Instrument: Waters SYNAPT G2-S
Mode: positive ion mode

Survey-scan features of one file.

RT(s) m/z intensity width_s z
776 742.757 2.6e2 28 -
776 305.099 2.3e2 100 -
776 136.077 2.2e2 31 -
776 421.232 2.1e2 67 -
776 817.664 2.1e2 33 -
776 177.140 2.1e2 44 -
780 421.145 7.7e2 80 -
780 467.201 5.4e2 20 -
780 549.193 3.1e2 24 -
780 229.105 3.1e2 48 -
780 766.767 2.7e2 33 -
784 150.103 9.3e2 56 -
784 110.072 8.9e2 88 -
784 178.134 4.8e2 132 -
784 134.072 4.7e2 128 -
784 141.103 4.2e2 56 -
784 153.114 3.3e2 35 -
784 166.135 3.2e2 48 -
784 121.040 2.3e2 36 -
788 111.092 1.0e3 207 -
788 162.103 9.9e2 182 -
788 109.077 8.7e2 203 -
788 153.102 5.1e2 23 -
788 180.114 4.4e2 111 -
788 168.114 4.3e2 20 -
788 245.135 3.7e2 40 -
788 347.131 3.7e2 60 -
788 188.119 3.5e2 44 -
788 182.128 2.7e2 56 -
788 164.144 2.5e2 135 -
788 395.239 2.1e2 75 -
788 204.114 2.1e2 44 -
792 148.087 2.1e3 25 -
792 146.981 2.0e3 59 -
792 248.871 1.4e3 43 -
792 139.915 1.1e3 23 -
792 290.074 1.1e3 164 -
792 107.061 1.1e3 20 -
792 123.941 5.9e2 20 -
792 465.169 5.1e2 36 -
792 335.121 3.5e2 56 -
792 107.968 3.4e2 41 -
796 105.954 3.2e3 79 -
796 128.144 2.7e3 20 -
796 158.964 2.6e3 20 -
796 375.214 2.1e3 240 1
796 650.848 1.9e3 17 -
796 124.923 1.3e3 17 -
796 426.820 8.2e2 15 -
796 808.741 8.0e2 12 -
796 234.894 7.3e2 12 -
796 244.924 6.4e2 20 -
796 177.114 6.4e2 84 -
796 708.806 5.9e2 28 -
796 463.872 5.1e2 15 -
796 604.780 5.0e2 15 -
796 509.199 4.9e2 72 -
796 496.808 4.3e2 20 -
796 495.820 4.2e2 23 -
796 175.099 4.1e2 20 -
796 216.922 4.1e2 35 -
796 621.271 4.0e2 15 -
796 398.241 3.4e2 99 -
796 489.192 3.3e2 20 -
796 328.883 2.8e2 31 -
800 194.117 2.7e3 20 1
800 165.114 2.6e3 28 -
800 213.111 1.7e3 20 -
800 371.162 1.7e3 15 -
800 684.201 1.4e3 17 -
800 387.136 1.3e3 17 -
800 206.886 8.8e2 28 -
800 139.087 5.8e2 28 -
800 386.838 4.8e2 20 -
800 152.083 4.5e2 64 -
800 272.151 4.4e2 12 -
800 134.097 3.5e2 195 -
800 606.780 3.4e2 61 -
800 291.863 2.9e2 48 -
800 138.092 2.8e2 120 -
800 316.857 2.8e2 23 -
804 120.082 1.7e3 28 -
804 465.173 1.4e3 20 -
804 125.071 1.1e3 25 -
804 249.048 4.0e2 36 -
804 156.080 2.7e2 28 -
808 122.964 3.6e3 12 -
808 109.970 3.1e3 16 -
808 144.992 2.7e3 28 -
808 243.898 1.5e3 12 -
808 406.172 1.5e3 23 -
808 125.965 1.4e3 16 -
808 112.967 1.4e3 20 -
808 133.064 1.4e3 25 -
808 140.962 1.0e3 12 -
808 130.958 9.2e2 16 -
808 138.962 8.0e2 36 -
808 127.957 6.4e2 16 -
808 139.973 6.4e2 12 -
808 174.090 3.7e2 61 -
813 241.884 2.8e3 13 1
813 156.890 2.4e3 16 -
813 225.912 1.9e3 13 -
813 213.889 1.7e3 13 -
813 197.915 9.4e2 28 -
813 127.980 4.7e2 24 -
813 229.860 3.0e2 28 -
813 114.957 2.4e2 63 -
816 154.990 3.1e2 31 -
816 101.986 2.8e2 28 -
821 231.895 4.5e2 15 -
821 112.980 3.8e2 41 -
821 261.910 3.7e2 20 -
821 260.863 3.6e2 52 -
821 202.894 2.9e2 36 -
821 196.886 2.1e2 23 -
821 131.973 2.1e2 36 -
824 247.892 1.5e3 36 -
824 111.969 1.2e3 36 -
824 279.865 1.2e3 28 1
824 219.898 1.0e3 20 -
824 258.887 9.2e2 47 -
824 217.860 8.3e2 36 -
824 246.863 8.0e2 16 -
824 186.956 5.8e2 55 -
824 188.938 5.7e2 63 -
824 160.964 5.2e2 32 -
824 259.891 3.5e2 28 -
824 205.416 3.4e2 23 -
824 224.908 3.4e2 75 -
824 238.934 3.3e2 60 -
824 290.859 3.2e2 32 -
824 348.887 2.9e2 59 -
824 412.762 2.9e2 36 -
824 176.936 2.7e2 36 -
824 297.875 2.3e2 39 -
824 189.945 2.2e2 31 -
824 451.788 1.9e2 28 -
828 142.967 3.4e3 39 -
828 158.962 3.3e3 52 -
828 262.857 3.0e3 36 -
828 172.977 2.2e3 32 -
828 131.951 2.1e3 39 -
828 201.888 1.6e3 36 -
828 196.912 1.5e3 24 -
828 275.888 1.5e3 39 -
828 124.956 1.2e3 39 -
828 101.940 1.2e3 59 -
828 135.993 1.1e3 32 -
828 234.863 1.0e3 36 -
828 172.863 8.8e2 32 -
828 138.964 8.1e2 12 -
828 149.955 7.6e2 41 -
828 357.841 7.2e2 39 -
828 219.930 6.8e2 32 -
828 136.463 6.6e2 23 -
828 196.410 5.8e2 28 -
828 220.112 4.0e2 55 -
828 263.857 3.9e2 20 -
828 305.863 3.5e2 24 -
828 266.918 3.4e2 47 -
828 408.788 3.4e2 20 -
828 156.966 3.2e2 44 -
828 155.962 3.2e2 41 -
828 211.931 3.2e2 32 -
828 171.419 3.0e2 23 -
828 183.958 2.8e2 47 -
828 201.865 2.5e2 23 -
828 289.913 2.4e2 39 -
828 259.862 2.4e2 43 -
828 129.956 2.1e2 16 -
828 467.809 1.3e2 55 -
832 130.967 3.5e3 44 1
832 114.972 3.0e3 47 -
832 181.933 1.9e3 60 -
832 145.930 1.2e3 55 -
832 213.923 1.1e3 75 -
832 392.815 9.8e2 32 -
832 276.885 9.1e2 31 -
832 218.868 9.0e2 36 -
832 133.912 6.9e2 67 -
832 191.932 6.8e2 55 -
832 192.921 6.6e2 36 -
832 100.933 6.4e2 36 -
832 367.827 6.1e2 59 -
832 187.405 5.2e2 28 -
832 173.985 4.1e2 55 -
832 174.878 3.6e2 20 -
832 124.977 3.5e2 55 -
832 173.931 3.3e2 55 -
832 251.899 3.2e2 23 -
832 169.911 3.2e2 23 -
832 206.949 3.0e2 59 -
832 234.941 2.9e2 28 -
832 174.938 2.6e2 39 -
832 128.952 2.6e2 43 -
832 375.856 2.6e2 32 -
832 386.834 2.3e2 48 -
832 409.761 2.1e2 43 -
832 179.938 1.8e2 34 -
